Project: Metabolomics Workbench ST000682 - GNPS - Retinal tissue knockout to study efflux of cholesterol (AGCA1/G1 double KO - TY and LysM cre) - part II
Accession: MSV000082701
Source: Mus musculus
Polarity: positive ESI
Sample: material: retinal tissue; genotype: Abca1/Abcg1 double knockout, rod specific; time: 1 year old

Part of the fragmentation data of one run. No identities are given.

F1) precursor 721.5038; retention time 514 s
(59.064; 7)
(301.142; 7)
(366.265; 9)
(478.389; 30)
(579.534; 21)
(601.518; 25)
(699.254; 10)
(699.497; 100)
(699.658; 9)
(721.507; 94)

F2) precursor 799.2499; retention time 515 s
(451.221; 4)
(478.390; 12)
(579.535; 10)
(580.539; 11)
(601.522; 18)
(699.495; 55)
(699.568; 4)
(721.503; 100)
(721.661; 4)
(799.250; 11)

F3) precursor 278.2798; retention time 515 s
(98.976; 17)
(134.993; 11)
(149.022; 46)
(155.070; 15)
(158.013; 63)
(176.022; 100)
(194.041; 24)
(217.107; 23)
(217.185; 11)
(261.140; 8)

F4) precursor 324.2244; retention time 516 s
(115.077; 7)
(149.023; 59)
(150.026; 68)
(151.028; 100)
(176.013; 7)
(207.092; 20)
(278.208; 8)
(281.163; 19)
(281.198; 13)
(317.120; 11)

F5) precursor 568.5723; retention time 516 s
(149.020; 31)
(150.031; 18)
(151.027; 20)
(205.085; 15)
(207.092; 15)
(281.167; 10)
(324.238; 23)
(324.326; 32)
(380.283; 30)
(568.567; 100)

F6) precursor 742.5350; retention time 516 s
(149.023; 19)
(281.163; 14)
(284.295; 17)
(324.325; 14)
(380.290; 17)
(568.566; 100)
(627.521; 10)
(627.557; 20)
(725.509; 17)
(742.540; 22)

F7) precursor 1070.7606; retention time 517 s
(184.074; 1)
(865.708; 1)
(887.690; 13)
(1011.683; 22)
(1048.778; 9)
(1067.339; 2)
(1070.756; 100)

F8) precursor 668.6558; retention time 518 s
(264.269; 32)
(383.312; 17)
(411.354; 19)
(439.378; 80)
(467.413; 18)
(495.448; 21)
(618.614; 72)
(650.649; 39)
(656.584; 77)
(668.651; 100)

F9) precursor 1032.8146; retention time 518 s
(184.073; 6)
(439.378; 6)
(618.621; 6)
(650.646; 7)
(656.583; 9)
(668.652; 14)
(974.760; 100)
(1032.812; 33)

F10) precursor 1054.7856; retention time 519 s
(668.662; 3)
(974.758; 89)
(1032.817; 21)
(1045.752; 24)
(1054.788; 100)

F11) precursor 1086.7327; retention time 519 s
(871.715; 2)
(974.764; 20)
(996.755; 2)
(1027.650; 12)
(1032.816; 5)
(1045.752; 5)
(1054.687; 2)
(1054.787; 51)
(1075.798; 2)
(1086.735; 100)

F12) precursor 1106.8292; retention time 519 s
(184.073; 4)
(1048.776; 100)
(1054.786; 4)
(1086.735; 15)
(1106.831; 37)

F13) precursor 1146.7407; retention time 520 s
(184.073; 3)
(1048.778; 100)
(1106.832; 21)
(1146.750; 25)

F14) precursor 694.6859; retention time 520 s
(579.533; 66)
(645.443; 100)

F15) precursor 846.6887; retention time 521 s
(184.073; 9)
(579.534; 100)
(645.443; 85)
(694.542; 18)
(694.677; 4)
(697.593; 4)
(788.625; 9)
(846.693; 38)

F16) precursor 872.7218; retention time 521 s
(184.073; 43)
(579.532; 100)
(645.441; 84)
(694.539; 19)
(697.609; 7)
(788.614; 34)
(846.602; 4)
(846.697; 93)

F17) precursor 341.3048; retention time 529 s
(127.081; 11)
(149.022; 81)
(205.012; 10)
(205.089; 20)
(247.049; 11)
(313.140; 19)
(313.225; 10)
(313.260; 9)
(337.213; 100)
(341.308; 81)

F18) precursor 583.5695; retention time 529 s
(301.141; 100)
(391.285; 5)
(413.265; 38)
(579.293; 8)
(579.535; 13)

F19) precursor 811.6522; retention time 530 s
(184.073; 9)
(197.080; 6)
(301.141; 49)
(413.265; 100)
(579.296; 5)
(579.536; 11)
(647.549; 4)
(691.421; 19)
(744.449; 4)
(744.591; 23)

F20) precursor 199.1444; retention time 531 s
(98.976; 13)
(116.984; 5)
(143.117; 43)
(143.154; 100)
(157.093; 4)
(158.007; 8)
(175.988; 8)
(176.023; 8)

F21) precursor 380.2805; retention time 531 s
(102.129; 100)
(149.023; 16)
(150.027; 20)
(151.029; 27)
(207.091; 4)
(281.168; 3)
(380.278; 4)

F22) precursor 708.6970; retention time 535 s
(59.063; 3)
(478.391; 5)
(632.637; 11)
(672.630; 100)
(708.703; 13)

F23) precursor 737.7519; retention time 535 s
(478.395; 6)
(579.536; 4)
(632.611; 4)
(632.640; 11)
(672.510; 3)
(672.628; 100)
(702.579; 4)
(708.416; 4)
(708.701; 33)
(720.595; 3)

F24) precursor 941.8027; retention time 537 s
(184.073; 29)
(525.434; 6)
(788.624; 5)
(853.676; 3)
(870.700; 26)
(875.273; 7)
(875.514; 3)
(875.650; 83)
(876.274; 4)
(941.804; 100)

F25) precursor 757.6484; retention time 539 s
(59.061; 23)
(149.023; 100)
(191.071; 3)
(352.224; 3)
(352.251; 3)
(352.356; 20)
(757.656; 59)

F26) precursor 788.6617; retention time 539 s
(149.024; 14)
(184.073; 100)
(352.247; 3)
(352.358; 10)
(757.554; 18)
(757.648; 76)
(757.710; 5)
(758.075; 5)

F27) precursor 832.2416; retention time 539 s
(184.073; 13)
(239.094; 3)
(299.062; 5)
(355.070; 17)
(757.648; 8)
(788.619; 100)
(832.240; 78)

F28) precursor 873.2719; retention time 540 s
(59.062; 4)
(299.061; 7)
(355.070; 17)
(429.088; 4)
(503.110; 3)
(757.658; 4)
(788.615; 50)
(832.242; 100)
(832.583; 9)
(873.264; 41)

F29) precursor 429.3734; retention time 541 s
(59.063; 8)
(149.022; 29)
(161.133; 12)
(165.091; 11)
(269.224; 47)
(301.132; 11)
(369.348; 31)
(380.204; 16)
(380.281; 100)
(429.376; 26)

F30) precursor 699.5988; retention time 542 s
(301.142; 9)
(441.288; 3)
(579.536; 11)
(581.546; 10)
(601.518; 7)
(647.461; 100)
(696.659; 15)
(699.601; 12)
